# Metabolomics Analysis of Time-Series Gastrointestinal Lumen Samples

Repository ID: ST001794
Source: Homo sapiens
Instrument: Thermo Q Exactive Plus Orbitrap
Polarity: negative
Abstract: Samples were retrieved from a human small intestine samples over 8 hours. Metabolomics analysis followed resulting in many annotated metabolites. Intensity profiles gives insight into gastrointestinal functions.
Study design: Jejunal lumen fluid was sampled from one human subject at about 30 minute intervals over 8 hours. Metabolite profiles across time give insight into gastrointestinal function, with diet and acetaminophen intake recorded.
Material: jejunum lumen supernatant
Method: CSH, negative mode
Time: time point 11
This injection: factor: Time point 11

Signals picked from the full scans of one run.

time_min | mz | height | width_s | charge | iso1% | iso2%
0.05 | 212.1263 | 6.8e5 | 3 | - | - | -
0.05 | 294.8861 | 9.7e4 | 4 | - | - | -
0.07 | 137.0256 | 2.5e5 | 6 | - | - | -
0.08 | 212.0988 | 1.6e5 | 5 | - | - | -
0.09 | 114.9344 | 4.3e5 | 6 | - | - | -
0.11 | 213.1314 | 1.1e5 | 4 | - | - | -
0.12 | 211.2243 | 1.4e5 | 3 | - | - | -
0.13 | 114.9344 | 5.0e5 | 3 | - | - | -
0.14 | 212.0141 | 9.6e5 | 4 | - | - | -
0.15 | 212.0545 | 2.6e5 | 5 | - | - | -
0.16 | 211.2238 | 1.6e5 | 4 | - | - | -
0.16 | 434.9301 | 1.0e5 | 3 | - | - | -
0.17 | 299.0046 | 1.4e5 | 12 | - | - | -
0.20 | 137.0257 | 2.9e5 | 10 | - | - | -
0.20 | 212.0956 | 2.2e5 | 16 | - | - | -
0.22 | 114.9345 | 6.6e5 | 8 | - | - | -
0.24 | 316.9218 | 1.2e5 | 2 | - | - | -
0.24 | 142.0392 | 9.3e4 | 3 | - | - | -
0.24 | 158.8692 | 1.5e5 | 6 | - | - | -
0.25 | 139.0052 | 2.2e5 | 4 | - | - | -
0.26 | 160.8666 | 1.2e5 | 9 | - | - | -
0.26 | 213.0173 | 9.7e4 | 5 | - | - | -
0.28 | 212.0546 | 3.2e5 | 3 | - | - | -
0.29 | 147.9447 | 1.5e5 | 10 | - | - | -
0.29 | 212.9259 | 3.4e5 | 6 | - | - | -
0.29 | 143.9765 | 1.1e5 | 2 | - | - | -
0.29 | 469.2632 | 9.5e4 | 4 | - | - | -
0.30 | 211.2257 | 2.7e5 | 3 | - | - | -
0.32 | 212.0545 | 3.4e5 | 3 | - | - | -
0.32 | 212.0990 | 1.2e5 | 9 | - | - | -
0.33 | 212.0512 | 1.7e5 | 6 | - | - | -
0.33 | 211.0656 | 1.1e5 | 2 | - | - | -
0.33 | 142.9771 | 4.6e5 | 3 | - | - | -
0.34 | 124.9666 | 2.9e5 | 3 | - | - | -
0.35 | 369.2392 | 1.6e5 | 3 | - | - | -
0.35 | 415.3046 | 1.5e5 | 6 | - | - | -
0.36 | 150.0542 | 4.3e5 | 1 | - | - | -
0.36 | 377.1334 | 4.1e5 | 2 | - | - | -
0.36 | 198.9525 | 2.4e5 | 2 | - | - | -
0.36 | 238.9103 | 1.2e5 | 3 | - | - | -
0.36 | 197.0299 | 8.9e5 | 1 | - | - | -
0.36 | 123.9002 | 8.0e5 | 15 | - | - | -
0.36 | 433.1115 | 7.9e5 | 4 | - | - | -
0.36 | 529.1325 | 7.6e5 | 1 | - | - | -
0.36 | 373.0216 | 6.6e5 | 2 | - | - | -
0.36 | 241.1178 | 6.2e5 | 2 | - | - | -
0.36 | 132.8660 | 6.0e5 | 2 | - | - | -
0.36 | 237.0390 | 5.1e5 | 1 | - | - | -
0.36 | 293.0652 | 4.3e5 | 2 | - | - | -
0.36 | 134.8632 | 3.7e5 | 2 | - | - | -
0.36 | 176.0385 | 3.6e5 | 1 | - | - | -
0.36 | 125.8983 | 3.5e5 | 8 | - | - | -
0.36 | 253.0704 | 3.0e5 | 3 | - | - | -
0.36 | 409.1124 | 2.7e5 | 4 | - | - | -
0.36 | 178.0494 | 1.9e5 | 2 | - | - | -
0.36 | 127.8955 | 1.6e5 | 3 | - | - | -
0.37 | 349.1174 | 7.0e5 | 2 | - | - | -
0.37 | 246.0064 | 7.0e5 | 2 | - | - | -
0.37 | 193.0489 | 6.3e5 | 3 | - | - | -
0.37 | 173.9849 | 5.8e5 | 2 | - | - | -
0.37 | 277.0703 | 5.1e5 | 2 | - | - | -
0.37 | 195.0281 | 4.9e5 | 2 | - | - | -
0.37 | 277.0008 | 4.8e5 | 2 | - | - | -
0.37 | 274.9851 | 4.0e5 | 2 | - | - | -
0.37 | 256.9748 | 3.8e5 | 2 | - | - | -
0.37 | 209.0440 | 3.7e5 | 2 | - | - | -
0.37 | 137.0338 | 3.3e5 | 2 | - | - | -
0.37 | 539.1358 | 3.0e5 | 3 | - | - | -
0.37 | 251.0547 | 2.8e5 | 2 | - | - | -
0.37 | 221.0438 | 2.8e5 | 3 | - | - | -
0.37 | 265.0705 | 2.7e5 | 2 | - | - | -
0.37 | 181.0489 | 2.6e5 | 3 | - | - | -
0.37 | 357.0268 | 2.5e5 | 2 | - | - | -
0.37 | 151.0383 | 2.4e5 | 2 | - | - | -
0.37 | 185.0439 | 2.1e5 | 2 | - | - | -
0.38 | 285.0058 | 9.9e5 | 2 | - | - | -
0.38 | 315.0166 | 9.8e5 | 2 | - | - | -
0.38 | 297.0058 | 9.5e5 | 2 | - | - | -
0.38 | 203.0003 | 9.3e5 | 2 | - | - | -
0.38 | 325.0371 | 9.2e5 | 3 | - | - | -
0.38 | 287.0215 | 8.4e5 | 2 | - | - | -
0.38 | 299.0214 | 7.9e5 | 2 | - | - | -
0.38 | 153.0175 | 7.3e5 | 2 | - | - | -
0.38 | 323.0213 | 6.8e5 | 1 | - | - | -
0.38 | 437.1428 | 6.6e5 | 2 | - | - | -
0.38 | 303.0162 | 6.1e5 | 2 | - | - | -
0.38 | 233.0111 | 5.9e5 | 2 | - | - | -
0.38 | 329.0318 | 5.7e5 | 2 | - | - | -
0.38 | 457.0426 | 5.6e5 | 2 | - | - | -
0.38 | 495.0581 | 5.1e5 | 3 | - | - | -
0.38 | 313.0373 | 5.0e5 | 2 | - | - | -
0.38 | 313.0008 | 4.8e5 | 2 | - | - | -
0.38 | 462.2837 | 4.2e5 | 2 | - | - | -
0.38 | 351.0164 | 4.2e5 | 2 | - | - | -
0.38 | 239.9957 | 4.1e5 | 2 | - | - | -
0.38 | 223.0595 | 3.8e5 | 2 | - | - | -
0.38 | 275.1122 | 3.8e5 | 2 | - | - | -
0.38 | 367.0113 | 3.7e5 | 2 | - | - | -
0.38 | 201.1227 | 3.3e5 | 3 | - | - | -
0.38 | 137.0224 | 2.9e5 | 2 | - | - | -
0.38 | 295.0807 | 2.8e5 | 4 | - | - | -
0.38 | 173.0802 | 2.7e5 | 3 | - | - | -
0.38 | 121.0277 | 2.6e5 | 2 | - | - | -
0.38 | 279.0864 | 2.3e5 | 4 | - | - | -
0.38 | 347.0754 | 2.1e5 | 3 | - | - | -
0.38 | 327.0165 | 2.0e5 | 2 | - | - | -
0.38 | 247.0596 | 2.0e5 | 1 | - | - | -
0.38 | 163.0382 | 1.2e5 | 4 | - | - | -
0.38 | 413.1618 | 9.3e5 | 2 | - | - | -
0.38 | 307.0267 | 9.2e5 | 2 | - | - | -
0.38 | 421.0575 | 9.2e5 | 2 | - | - | -
0.38 | 556.3288 | 8.6e5 | 2 | - | - | -
0.38 | 551.3020 | 8.1e5 | 2 | - | - | -
0.38 | 568.2927 | 8.1e5 | 2 | - | - | -
0.38 | 297.0422 | 7.6e5 | 2 | - | - | -
0.38 | 116.0746 | 7.0e5 | 2 | - | - | -
0.38 | 897.6170 | 6.4e5 | 2 | - | - | -
0.38 | 186.1120 | 6.4e5 | 2 | - | - | -
0.38 | 512.3028 | 6.4e5 | 2 | - | - | -
0.38 | 295.0265 | 5.1e5 | 2 | - | - | -
0.38 | 165.0175 | 4.5e5 | 2 | - | - | -
0.38 | 116.0772 | 4.0e5 | 2 | - | - | -
0.38 | 128.5703 | 3.8e5 | 2 | - | - | -
0.38 | 331.0807 | 1.4e5 | 4 | - | - | -
0.38 | 234.0753 | 1.0e5 | 3 | - | - | -
0.39 | 114.9345 | 8.8e5 | 7 | - | - | -
0.39 | 124.5716 | 8.7e5 | 2 | - | - | -
0.39 | 116.9327 | 6.2e5 | 17 | - | - | -
0.39 | 293.1754 | 4.1e5 | 2 | - | - | -
0.39 | 124.5744 | 3.9e5 | 2 | - | - | -
0.39 | 277.1180 | 3.7e5 | 2 | - | - | -
0.39 | 512.2664 | 1.7e5 | 2 | - | - | -
0.40 | 227.0530 | 9.6e5 | 2 | - | - | -
0.40 | 131.0331 | 9.5e5 | 3 | - | - | -
0.40 | 563.1798 | 8.5e5 | 3 | - | - | -
0.40 | 221.0651 | 6.3e5 | 2 | - | - | -
0.40 | 503.1590 | 6.3e5 | 3 | - | - | -
0.40 | 305.0862 | 5.9e5 | 2 | - | - | -
0.40 | 337.1124 | 5.7e5 | 2 | - | - | -
0.40 | 289.0686 | 4.9e5 | 2 | - | - | -
0.40 | 365.1070 | 4.7e5 | 2 | - | - | -
0.40 | 471.1273 | 4.1e5 | 3 | - | - | -
0.40 | 293.0865 | 4.0e5 | 2 | - | - | -
0.40 | 387.1113 | 3.9e5 | 3 | - | - | -
0.40 | 856.3978 | 3.9e5 | 2 | - | - | -
0.40 | 359.1179 | 3.9e5 | 1 | - | - | -
0.40 | 563.1383 | 3.6e5 | 2 | - | - | -
0.40 | 313.1124 | 3.5e5 | 1 | - | - | -
0.40 | 368.1331 | 3.3e5 | 2 | - | - | -
0.40 | 207.0467 | 2.9e5 | 2 | - | - | -
0.40 | 271.0808 | 1.5e5 | 5 | - | - | -
0.40 | 442.1895 | 1.1e5 | 3 | - | - | -
0.41 | 398.0710 | 9.7e5 | 2 | - | - | -
0.41 | 151.0243 | 9.1e5 | 2 | - | - | -
0.41 | 495.0910 | 9.0e5 | 2 | - | - | -
0.41 | 267.1072 | 8.9e5 | 2 | - | - | -
0.41 | 379.0807 | 8.2e5 | 3 | - | - | -
0.41 | 149.0437 | 7.9e5 | 2 | - | - | -
0.41 | 341.0864 | 7.4e5 | 3 | - | - | -
0.41 | 225.0602 | 7.2e5 | 3 | - | - | -
0.41 | 205.0508 | 6.8e5 | 3 | - | - | -
0.41 | 213.1227 | 5.4e5 | 2 | - | - | -
0.41 | 497.1276 | 4.4e5 | 2 | - | - | -
0.41 | 223.0807 | 4.1e5 | 2 | - | - | -
0.41 | 125.0226 | 4.0e5 | 3 | - | - | -
0.41 | 242.0502 | 3.7e5 | 2 | - | - | -
0.41 | 311.0547 | 3.7e5 | 3 | - | - | -
0.41 | 329.0634 | 3.3e5 | 1 | - | - | -
0.41 | 485.1063 | 3.1e5 | 3 | - | - | -
0.41 | 263.0759 | 3.1e5 | 2 | - | - | -
0.41 | 351.0708 | 2.7e5 | 4 | - | - | -
0.41 | 209.0206 | 2.6e5 | 3 | - | - | -
0.41 | 313.0684 | 2.1e5 | 3 | - | - | -
0.41 | 256.2348 | 1.6e5 | 5 | - | - | -
0.41 | 163.0595 | 1.3e5 | 2 | - | - | -
0.41 | 285.0389 | 8.8e5 | 2 | - | - | -
0.41 | 269.0867 | 7.5e5 | 3 | - | - | -
0.41 | 344.1003 | 6.7e5 | 1 | - | - | -
0.41 | 467.0959 | 6.6e5 | 2 | - | - | -
0.41 | 161.0228 | 6.1e5 | 2 | - | - | -
0.41 | 241.0815 | 6.1e5 | 3 | - | - | -
0.41 | 467.1169 | 5.8e5 | 2 | - | - | -
0.41 | 197.0664 | 5.7e5 | 2 | - | - | -
0.41 | 176.0336 | 4.8e5 | 2 | - | - | -
0.41 | 355.1019 | 4.7e5 | 2 | - | - | -
0.41 | 323.0756 | 4.3e5 | 2 | - | - | -
0.41 | 377.2706 | 4.2e5 | 3 | - | - | -
0.41 | 290.1232 | 3.8e5 | 2 | - | - | -
0.41 | 177.0176 | 3.7e5 | 3 | - | - | -
0.41 | 269.0654 | 3.6e5 | 3 | - | - | -
0.41 | 393.0809 | 3.5e5 | 3 | - | - | -
0.41 | 319.0806 | 3.5e5 | 2 | - | - | -
0.41 | 377.0973 | 3.2e5 | 3 | - | - | -
0.41 | 147.0434 | 3.0e5 | 3 | - | - | -
0.41 | 292.1387 | 2.7e5 | 1 | - | - | -
0.41 | 349.0547 | 2.7e5 | 3 | - | - | -
0.41 | 509.1274 | 2.6e5 | 2 | - | - | -
0.41 | 259.0810 | 2.4e5 | 2 | - | - | -
0.41 | 275.0548 | 1.3e5 | 3 | - | - | -
0.41 | 177.0387 | 1.1e5 | 2 | - | - | -
